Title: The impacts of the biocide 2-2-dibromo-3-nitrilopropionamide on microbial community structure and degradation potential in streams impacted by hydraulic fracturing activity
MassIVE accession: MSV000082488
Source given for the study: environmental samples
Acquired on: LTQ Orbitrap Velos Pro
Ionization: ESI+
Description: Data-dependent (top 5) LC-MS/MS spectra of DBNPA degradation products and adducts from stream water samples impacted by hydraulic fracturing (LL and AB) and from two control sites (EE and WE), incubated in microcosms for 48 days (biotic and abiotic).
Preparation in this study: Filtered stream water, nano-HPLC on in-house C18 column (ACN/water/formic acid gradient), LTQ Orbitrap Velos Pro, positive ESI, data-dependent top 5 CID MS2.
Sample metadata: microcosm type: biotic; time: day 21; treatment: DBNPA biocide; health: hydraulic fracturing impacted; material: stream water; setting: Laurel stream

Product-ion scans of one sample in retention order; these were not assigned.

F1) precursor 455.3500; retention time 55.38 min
mz <- c(209.165, 210.149, 210.168, 211.152, 226.191, 227.195, 336.228, 337.232, 338.234, 418.326, 436.336, 437.339)
h <- c(238, 62, 238, 52, 74, 76, 70, 215, 62, 62, 1000, 661)

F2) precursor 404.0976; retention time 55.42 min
mz <- c(359.059, 371.245, 385.082, 386.085)
h <- c(353, 44, 1000, 840)

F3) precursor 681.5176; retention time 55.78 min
mz <- c(209.165, 336.229, 337.232, 435.334, 436.337, 453.364, 563.400, 644.495, 662.505, 663.508, 681.518)
h <- c(48, 59, 65, 108, 206, 61, 48, 56, 1000, 240, 312)

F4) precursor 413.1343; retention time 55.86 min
mz <- c(368.077, 369.080, 378.116, 395.066, 396.068, 396.127)
h <- c(133, 1000, 53, 74, 97, 375)

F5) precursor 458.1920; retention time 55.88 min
mz <- c(350.066, 351.068, 368.970, 386.087, 396.126, 413.132, 414.061, 414.138, 423.942, 431.104, 441.043, 441.072, 441.112, 441.127)
h <- c(119, 64, 70, 240, 62, 63, 142, 1000, 64, 71, 64, 52, 232, 262)

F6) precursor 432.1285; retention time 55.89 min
mz <- c(386.087, 387.091, 387.180, 396.050, 413.077, 414.062)
h <- c(122, 1000, 257, 50, 96, 313)

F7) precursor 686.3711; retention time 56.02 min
mz <- c(301.083, 350.067, 368.078, 370.082, 449.100, 476.148, 477.151, 573.048, 578.159, 605.075, 623.083, 640.946, 663.406, 668.096)
h <- c(158, 70, 1000, 56, 237, 238, 689, 61, 137, 213, 74, 210, 63, 335)

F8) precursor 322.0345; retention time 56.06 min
mz <- c(303.040, 304.024)
h <- c(219, 1000)

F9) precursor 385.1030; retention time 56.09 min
mz <- c(175.003, 210.079, 237.066, 238.049, 313.097, 314.081, 334.728, 353.207, 356.056, 357.059, 357.088, 366.061, 367.073, 368.075)
h <- c(1000, 272, 136, 87, 426, 221, 137, 116, 803, 287, 130, 197, 392, 404)

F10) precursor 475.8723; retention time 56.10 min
mz <- c(323.238, 333.221, 351.232, 368.076, 413.077, 413.181, 431.087, 431.124, 440.040, 453.345, 457.103, 458.043, 458.134, 458.237)
h <- c(82, 328, 629, 414, 189, 88, 1000, 197, 130, 79, 283, 80, 318, 155)

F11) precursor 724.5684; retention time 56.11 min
mz <- c(506.108, 523.113, 524.145, 525.149, 643.097, 661.108, 670.061, 671.066, 678.112, 679.119, 696.126)
h <- c(43, 62, 1000, 144, 43, 82, 334, 74, 58, 164, 67)

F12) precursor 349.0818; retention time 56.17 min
mz <- c(303.040, 321.051, 331.071, 349.082)
h <- c(303, 1000, 219, 96)

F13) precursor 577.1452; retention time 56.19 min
mz <- c(368.077, 476.822, 496.066, 514.075, 514.117, 530.900, 531.106, 532.078, 532.112, 532.157, 541.066, 558.896, 559.078, 559.142)
h <- c(378, 50, 731, 411, 145, 114, 56, 276, 736, 109, 111, 83, 1000, 128)

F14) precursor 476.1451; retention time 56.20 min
mz <- c(304.024, 368.076, 384.050, 390.040, 405.087, 408.050, 421.046, 426.061, 432.051, 432.090, 449.077, 450.061, 459.063, 459.098)
h <- c(89, 215, 871, 148, 405, 456, 212, 110, 137, 81, 417, 1000, 224, 830)

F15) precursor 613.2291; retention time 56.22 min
mz <- c(210.149, 337.212, 355.223, 369.238, 453.343, 454.327, 563.380, 568.080, 577.396, 581.391, 595.407)
h <- c(43, 178, 79, 157, 73, 43, 124, 46, 44, 216, 1000)

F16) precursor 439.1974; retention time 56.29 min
mz <- c(202.050, 265.061, 366.087, 368.055, 377.113, 394.081, 394.140, 395.066, 412.093, 422.113)
h <- c(208, 75, 77, 56, 135, 116, 469, 100, 1000, 716)

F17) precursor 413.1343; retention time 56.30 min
mz <- c(323.081, 341.092, 368.077, 377.113, 384.050, 385.082, 395.066, 395.124)
h <- c(68, 75, 97, 52, 63, 47, 1000, 342)

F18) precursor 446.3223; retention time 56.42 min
mz <- c(178.849, 334.729, 365.194, 365.233, 383.206, 385.080, 401.097, 401.177, 401.213, 403.093, 411.060, 428.061, 428.104, 429.072)
h <- c(52, 59, 81, 54, 172, 60, 54, 121, 52, 65, 133, 1000, 247, 787)

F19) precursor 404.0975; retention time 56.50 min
mz <- c(339.219, 369.239, 370.242, 371.244, 372.247, 385.082, 385.261, 386.084)
h <- c(146, 82, 92, 1000, 208, 500, 99, 554)

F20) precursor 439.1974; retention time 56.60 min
mz <- c(202.050, 265.061, 366.087, 394.082, 395.066, 395.124, 412.093, 413.077, 422.113, 423.116)
h <- c(254, 64, 85, 110, 251, 91, 948, 1000, 734, 60)

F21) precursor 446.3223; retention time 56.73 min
mz <- c(150.150, 213.852, 250.165, 375.077, 399.250, 403.094, 404.077, 411.061, 412.046, 420.065, 423.012, 429.071, 429.105, 430.056)
h <- c(53, 50, 49, 62, 55, 111, 116, 128, 279, 88, 50, 1000, 98, 317)

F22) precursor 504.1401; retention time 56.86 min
mz <- c(384.050, 411.098, 412.045, 412.100, 486.107, 487.093)
h <- c(244, 203, 1000, 63, 44, 329)

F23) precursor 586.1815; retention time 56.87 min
mz <- c(541.124, 558.094, 568.148, 568.880)
h <- c(1000, 75, 126, 166)

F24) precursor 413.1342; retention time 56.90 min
mz <- c(175.003, 306.076, 323.081, 324.085, 341.092, 342.096, 385.082, 386.084, 395.066, 396.070, 396.128, 397.072)
h <- c(73, 47, 68, 47, 79, 55, 62, 51, 1000, 858, 275, 72)

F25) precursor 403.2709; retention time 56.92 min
mz <- c(339.218, 369.239, 370.242, 371.245, 385.082, 385.261)
h <- c(166, 67, 67, 1000, 327, 53)

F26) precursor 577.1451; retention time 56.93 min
mz <- c(199.051, 302.123, 372.288, 377.114, 467.082, 496.065, 497.070, 515.080, 533.093, 533.157, 559.082, 559.974, 560.085, 560.973)
h <- c(68, 71, 67, 65, 68, 117, 1000, 471, 394, 87, 122, 107, 253, 90)

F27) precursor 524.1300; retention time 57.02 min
mz <- c(201.102, 341.029, 412.046, 430.056, 452.077, 453.080, 477.072, 478.075, 479.073, 495.083, 496.086, 505.103, 506.107)
h <- c(77, 67, 153, 121, 167, 52, 498, 174, 201, 1000, 354, 183, 135)

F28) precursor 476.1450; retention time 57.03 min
mz <- c(368.076, 384.050, 390.040, 405.087, 408.050, 432.050, 441.036, 442.076, 449.077, 450.061, 459.043, 459.071, 459.099, 460.084)
h <- c(150, 698, 120, 260, 412, 113, 92, 205, 168, 1000, 335, 94, 407, 268)

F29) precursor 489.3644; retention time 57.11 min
mz <- c(128.909, 216.747, 339.894, 401.264, 411.084, 416.992, 428.039, 445.940, 460.928, 461.996, 462.013, 471.081, 472.118, 472.389)
h <- c(55, 54, 60, 1000, 70, 66, 65, 58, 57, 56, 58, 297, 56, 84)

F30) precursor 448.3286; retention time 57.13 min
mz <- c(367.210, 377.056, 377.091, 385.083, 385.187, 395.066, 403.093, 403.233, 404.078, 412.045, 421.045, 430.074, 430.281, 431.033)
h <- c(75, 423, 104, 91, 435, 159, 1000, 95, 65, 181, 286, 260, 66, 504)

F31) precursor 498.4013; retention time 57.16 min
mz <- c(201.103, 202.106, 216.124, 298.044, 391.745, 405.081, 435.261, 453.271, 470.043, 480.089, 480.129)
h <- c(87, 65, 41, 43, 200, 87, 111, 48, 40, 63, 1000)

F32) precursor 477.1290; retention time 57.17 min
mz <- c(175.003, 302.104, 369.079, 384.050, 385.054, 405.088, 406.090, 415.196, 450.058, 450.081, 451.064, 459.098, 460.078, 461.084)
h <- c(113, 100, 167, 1000, 563, 129, 219, 262, 212, 138, 160, 272, 847, 92)

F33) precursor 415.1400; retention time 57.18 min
mz <- c(175.003, 176.006, 259.202, 273.181, 306.076, 342.076, 343.080, 383.218, 386.066, 387.070, 396.069, 397.055, 397.131, 397.233)
h <- c(182, 84, 266, 136, 154, 110, 124, 438, 314, 387, 1000, 663, 143, 88)

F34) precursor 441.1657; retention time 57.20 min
mz <- c(202.050, 265.061, 366.087, 394.082, 395.066, 412.093, 413.078, 422.114, 423.117)
h <- c(183, 62, 88, 122, 96, 1000, 108, 726, 79)

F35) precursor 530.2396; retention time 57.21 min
mz <- c(422.171, 440.124, 459.099, 468.118, 485.016, 485.056, 485.099, 485.181, 486.076, 493.068, 494.071, 511.077, 512.082, 513.070)
h <- c(108, 109, 73, 59, 202, 58, 181, 1000, 75, 49, 47, 95, 78, 73)

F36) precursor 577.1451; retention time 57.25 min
mz <- c(377.111, 425.773, 441.211, 449.253, 462.192, 473.178, 473.466, 496.067, 514.077, 532.085, 532.152, 541.066, 558.975, 559.078)
h <- c(57, 42, 50, 46, 44, 42, 42, 1000, 637, 523, 245, 60, 65, 521)

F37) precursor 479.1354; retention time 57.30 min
mz <- c(279.029, 386.067, 433.119, 434.084, 443.101, 461.061, 461.114)
h <- c(450, 202, 215, 53, 49, 1000, 678)

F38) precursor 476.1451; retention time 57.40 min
mz <- c(175.002, 368.077, 369.080, 377.091, 378.041, 384.050, 405.087, 432.090, 441.036, 449.077, 450.061, 459.045, 459.098, 460.081)
h <- c(74, 307, 102, 80, 85, 1000, 259, 93, 103, 254, 108, 259, 428, 92)

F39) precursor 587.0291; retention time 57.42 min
mz <- c(201.102, 387.097, 478.113, 479.123, 542.101, 542.134, 542.898, 558.093, 559.073, 568.149, 568.880, 569.066, 569.159, 569.884)
h <- c(210, 477, 127, 287, 363, 504, 155, 268, 179, 590, 1000, 187, 304, 227)

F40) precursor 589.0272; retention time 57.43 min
mz <- c(532.652, 543.063, 544.070, 552.917, 560.074, 561.078, 561.112, 570.165, 570.616, 570.878, 571.111, 571.168, 571.881, 572.062)
h <- c(49, 60, 622, 46, 89, 58, 62, 642, 48, 387, 1000, 288, 60, 90)

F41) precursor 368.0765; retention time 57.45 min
mz <- c(210.149, 228.160, 242.175, 337.212, 350.066, 351.069)
h <- c(91, 49, 57, 1000, 1000, 844)

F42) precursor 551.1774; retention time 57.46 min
mz <- c(368.076, 506.120, 533.098, 533.155)
h <- c(48, 1000, 236, 112)

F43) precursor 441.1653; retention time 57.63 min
mz <- c(202.050, 203.053, 216.123, 291.193, 334.728, 335.229, 391.744, 392.245, 395.067, 396.069, 413.077, 414.081, 423.117, 424.120)
h <- c(74, 43, 135, 71, 540, 181, 259, 115, 141, 87, 1000, 294, 315, 59)

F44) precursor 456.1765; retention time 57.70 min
mz <- c(209.165, 210.168, 338.234, 411.047, 429.058, 435.333, 437.339, 438.109, 438.342, 439.092)
h <- c(45, 53, 41, 50, 53, 54, 1000, 108, 125, 43)

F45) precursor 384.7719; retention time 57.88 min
mz <- c(175.003, 193.138, 234.178, 277.003, 284.186, 302.196, 314.712, 334.728, 335.229, 356.055, 357.059, 366.061, 367.090, 368.077)
h <- c(118, 77, 351, 73, 68, 77, 91, 1000, 292, 427, 98, 101, 70, 201)

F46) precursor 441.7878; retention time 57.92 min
mz <- c(202.050, 216.123, 334.728, 391.744, 395.067, 396.070, 413.077, 414.080, 423.117)
h <- c(53, 70, 423, 139, 157, 52, 1000, 195, 178)

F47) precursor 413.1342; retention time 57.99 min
mz <- c(175.003, 306.076, 323.082, 341.092, 367.071, 385.082, 386.072, 395.066, 396.070, 396.128)
h <- c(57, 63, 54, 63, 51, 69, 54, 1000, 716, 158)

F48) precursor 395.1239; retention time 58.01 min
mz <- c(350.066, 367.071, 377.113)
h <- c(40, 118, 1000)

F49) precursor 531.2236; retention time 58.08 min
mz <- c(439.095, 441.110, 451.921, 458.137, 459.099, 485.082, 486.168, 487.094, 502.104, 503.137, 512.128, 513.071, 513.118, 514.142)
h <- c(979, 136, 87, 587, 201, 89, 1000, 308, 170, 116, 107, 145, 81, 819)

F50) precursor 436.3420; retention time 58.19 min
mz <- c(209.165, 210.149, 210.168, 226.191, 227.195, 335.244, 336.228, 337.232, 373.186, 417.323, 418.325)
h <- c(180, 157, 45, 457, 108, 52, 1000, 342, 306, 297, 153)

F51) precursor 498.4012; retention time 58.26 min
mz <- c(216.123, 291.194, 391.744, 432.782, 480.127)
h <- c(123, 112, 1000, 42, 97)

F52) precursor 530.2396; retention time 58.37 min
mz <- c(377.114, 422.172, 440.123, 451.917, 459.097, 485.079, 485.100, 485.182, 486.074, 495.083, 502.104, 503.121, 512.125, 513.068)
h <- c(621, 318, 192, 157, 162, 196, 193, 1000, 129, 510, 245, 108, 258, 111)

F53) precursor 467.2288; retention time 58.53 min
mz <- c(337.212, 377.011, 421.046, 421.996, 422.169, 423.064, 424.046, 439.056, 440.007, 440.060, 449.077, 449.112, 449.312, 450.024)
h <- c(132, 152, 338, 692, 142, 856, 238, 853, 219, 223, 677, 174, 1000, 592)

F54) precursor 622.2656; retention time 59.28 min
mz <- c(377.113, 422.171, 468.120, 530.050, 532.150, 577.035, 577.085, 577.209, 578.104, 587.069, 596.223, 604.138, 605.095)
h <- c(353, 523, 44, 40, 108, 165, 50, 1000, 62, 50, 45, 103, 51)

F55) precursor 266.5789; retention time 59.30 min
mz <- c(244.060, 245.058, 253.065)
h <- c(342, 141, 1000)

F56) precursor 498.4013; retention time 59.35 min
mz <- c(216.123, 291.194, 391.743, 409.024, 432.784, 453.145, 453.344, 456.096, 480.127, 481.102)
h <- c(120, 92, 1000, 61, 40, 109, 56, 46, 152, 115)

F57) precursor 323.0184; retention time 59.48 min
mz <- c(121.028, 251.034, 295.024, 304.024, 305.028, 323.019)
h <- c(59, 115, 148, 1000, 266, 117)

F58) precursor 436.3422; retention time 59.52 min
mz <- c(209.165, 210.149, 210.168, 226.192, 227.195, 228.160, 335.245, 336.228, 337.232, 357.877, 417.323, 418.326)
h <- c(197, 156, 53, 423, 113, 43, 46, 1000, 397, 73, 299, 154)

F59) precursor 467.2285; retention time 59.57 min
mz <- c(175.002, 354.239, 411.097, 421.047, 423.097, 424.046, 439.056, 440.059, 449.043, 449.078, 449.112, 449.312, 449.961, 450.024)
h <- c(155, 110, 95, 138, 104, 270, 1000, 212, 116, 396, 326, 535, 154, 594)

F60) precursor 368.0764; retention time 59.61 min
mz <- c(337.212, 350.066, 351.069)
h <- c(114, 681, 1000)

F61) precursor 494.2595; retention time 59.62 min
mz <- c(155.070, 259.118, 277.128, 345.154, 363.165, 413.071, 431.191, 431.228, 449.098, 449.202)
h <- c(51, 180, 139, 292, 581, 44, 137, 187, 1000, 314)

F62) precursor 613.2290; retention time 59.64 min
mz <- c(201.102, 368.077, 413.077, 460.670, 505.103, 568.082, 568.174, 581.390, 595.162, 595.407, 596.111)
h <- c(1000, 91, 287, 41, 174, 106, 156, 59, 295, 148, 248)

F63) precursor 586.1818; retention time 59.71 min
mz <- c(386.085, 477.109, 506.982, 507.953, 540.083, 541.062, 541.125, 558.096, 568.120, 568.881)
h <- c(60, 52, 65, 77, 70, 41, 1000, 104, 227, 143)

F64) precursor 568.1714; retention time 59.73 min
mz <- c(201.102, 202.106, 350.066, 351.070, 368.077, 369.080, 505.103, 506.107, 523.114, 524.117, 541.065, 551.165)
h <- c(277, 170, 367, 494, 643, 1000, 77, 534, 61, 601, 75, 770)

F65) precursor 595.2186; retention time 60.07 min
mz <- c(502.104, 503.082, 503.111, 505.105, 506.108, 550.163, 551.166, 577.153)
h <- c(103, 49, 113, 59, 259, 76, 1000, 47)

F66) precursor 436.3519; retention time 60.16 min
mz <- c(209.165, 210.149, 210.168, 211.152, 226.191, 227.195, 228.160, 336.228, 337.232, 357.877, 391.296, 391.342, 417.322, 418.325)
h <- c(185, 162, 56, 48, 533, 136, 41, 1000, 464, 68, 188, 44, 316, 210)

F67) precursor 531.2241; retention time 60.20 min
mz <- c(425.115, 439.094, 485.079, 487.095, 502.105, 514.142)
h <- c(102, 1000, 47, 45, 51, 258)

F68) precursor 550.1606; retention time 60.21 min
mz <- c(201.103, 202.106, 350.068, 351.071, 461.114, 506.108, 506.171, 523.132, 533.061, 533.097, 533.118, 533.158, 536.011, 550.165)
h <- c(963, 661, 78, 122, 62, 433, 75, 61, 86, 144, 170, 1000, 99, 113)

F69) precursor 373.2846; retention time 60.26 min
mz <- c(229.195, 246.222, 247.206, 264.232, 291.983, 337.212, 341.216, 355.223, 355.275)
h <- c(60, 78, 241, 301, 45, 184, 53, 1000, 180)

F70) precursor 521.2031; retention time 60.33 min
mz <- c(440.120, 476.145, 503.087, 504.094)
h <- c(269, 1000, 333, 63)

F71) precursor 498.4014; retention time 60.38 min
mz <- c(216.123, 291.193, 391.743, 409.024, 427.035, 435.235, 435.274, 452.927, 453.141, 453.342, 470.040, 480.128, 481.063, 481.103)
h <- c(139, 111, 1000, 194, 40, 40, 48, 52, 61, 123, 115, 482, 43, 306)

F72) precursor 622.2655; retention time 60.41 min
mz <- c(377.113, 422.172, 532.150, 577.033, 577.209, 587.072, 595.164, 603.872, 604.083, 604.137, 605.082)
h <- c(448, 525, 54, 65, 163, 1000, 42, 74, 57, 71, 605)

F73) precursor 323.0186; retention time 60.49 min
mz <- c(213.055, 251.034, 295.024, 304.024, 305.028, 323.019)
h <- c(98, 113, 162, 1000, 260, 117)

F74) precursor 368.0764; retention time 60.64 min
mz <- c(337.212, 350.066, 351.069)
h <- c(143, 447, 1000)

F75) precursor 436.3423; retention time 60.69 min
mz <- c(209.165, 210.149, 210.168, 211.152, 226.191, 227.195, 228.159, 335.245, 336.228, 337.232, 357.876, 391.342, 417.322, 418.325)
h <- c(247, 164, 70, 52, 498, 126, 46, 64, 1000, 564, 56, 93, 291, 243)

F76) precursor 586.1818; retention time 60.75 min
mz <- c(506.982, 541.124, 542.901, 558.096, 567.886, 568.115, 568.880)
h <- c(250, 1000, 62, 44, 52, 142, 496)

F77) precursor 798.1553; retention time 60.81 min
mz <- c(368.078, 412.094, 413.097, 414.081, 431.088, 432.092, 476.149, 598.163, 717.078, 735.088, 753.092, 767.790, 779.145, 780.148)
h <- c(129, 951, 1000, 242, 336, 233, 66, 51, 642, 150, 66, 43, 46, 102)

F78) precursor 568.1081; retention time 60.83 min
mz <- c(201.102, 350.066, 368.077, 469.019, 505.103, 523.113, 550.161)
h <- c(292, 566, 1000, 43, 377, 431, 529)

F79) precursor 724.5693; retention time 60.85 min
mz <- c(350.066, 396.969, 505.103, 506.107, 523.114, 524.117, 650.903, 670.062, 671.065, 678.113, 679.118, 696.125, 706.070, 707.089)
h <- c(84, 62, 194, 267, 354, 695, 60, 1000, 314, 123, 102, 195, 92, 133)

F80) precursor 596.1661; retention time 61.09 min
mz <- c(350.065, 351.069, 502.104, 503.109, 505.104, 506.106, 517.027, 550.161, 551.108, 551.165, 569.096, 577.151, 578.160)
h <- c(58, 100, 157, 108, 124, 741, 91, 93, 87, 1000, 83, 70, 59)

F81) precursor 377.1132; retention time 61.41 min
mz <- c(321.051, 331.071, 349.082)
h <- c(132, 177, 1000)

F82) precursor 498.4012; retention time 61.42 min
mz <- c(159.091, 182.031, 285.270, 307.331, 326.694, 355.332, 391.743, 408.180, 409.026, 453.144, 453.343, 479.565, 480.128, 481.103)
h <- c(54, 53, 63, 67, 57, 56, 162, 54, 139, 1000, 120, 66, 310, 184)

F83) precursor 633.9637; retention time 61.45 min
mz <- c(174.143, 195.805, 293.142, 428.373, 431.153, 459.887, 471.202, 473.964, 524.117, 525.120, 587.910, 588.907, 597.092, 615.104)
h <- c(51, 48, 52, 49, 48, 56, 60, 57, 206, 106, 74, 1000, 206, 193)

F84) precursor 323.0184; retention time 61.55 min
mz <- c(251.034, 295.024, 304.024, 305.027, 323.019)
h <- c(119, 165, 1000, 365, 119)

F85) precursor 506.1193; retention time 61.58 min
mz <- c(384.051, 385.056, 397.145, 412.046, 413.050, 461.136, 487.094, 488.098)
h <- c(242, 77, 47, 1000, 399, 56, 368, 203)

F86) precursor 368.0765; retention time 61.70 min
mz <- c(337.212, 350.066, 351.069)
h <- c(146, 484, 1000)

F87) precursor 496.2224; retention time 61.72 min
mz <- c(451.164, 452.168, 479.124)
h <- c(123, 1000, 106)

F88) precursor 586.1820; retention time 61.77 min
mz <- c(506.982, 541.124, 541.394, 568.126, 568.140, 568.879)
h <- c(109, 1000, 171, 61, 63, 159)

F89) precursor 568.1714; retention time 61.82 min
mz <- c(201.102, 202.106, 343.306, 350.066, 351.069, 368.077, 369.080, 476.120, 505.104, 506.106, 523.115, 524.117, 541.068, 551.164)
h <- c(287, 178, 61, 380, 607, 822, 1000, 52, 59, 593, 67, 774, 73, 923)

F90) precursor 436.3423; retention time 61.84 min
mz <- c(209.165, 210.149, 210.168, 211.152, 226.191, 227.195, 335.246, 336.228, 337.232, 391.283, 391.342, 407.162, 417.322, 418.325)
h <- c(254, 211, 75, 49, 562, 197, 43, 1000, 742, 50, 112, 42, 291, 303)

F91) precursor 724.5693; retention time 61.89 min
mz <- c(505.103, 506.107, 523.114, 524.117, 577.670, 670.062, 671.066, 706.190, 707.090, 720.007)
h <- c(208, 387, 422, 1000, 44, 351, 95, 43, 64, 66)
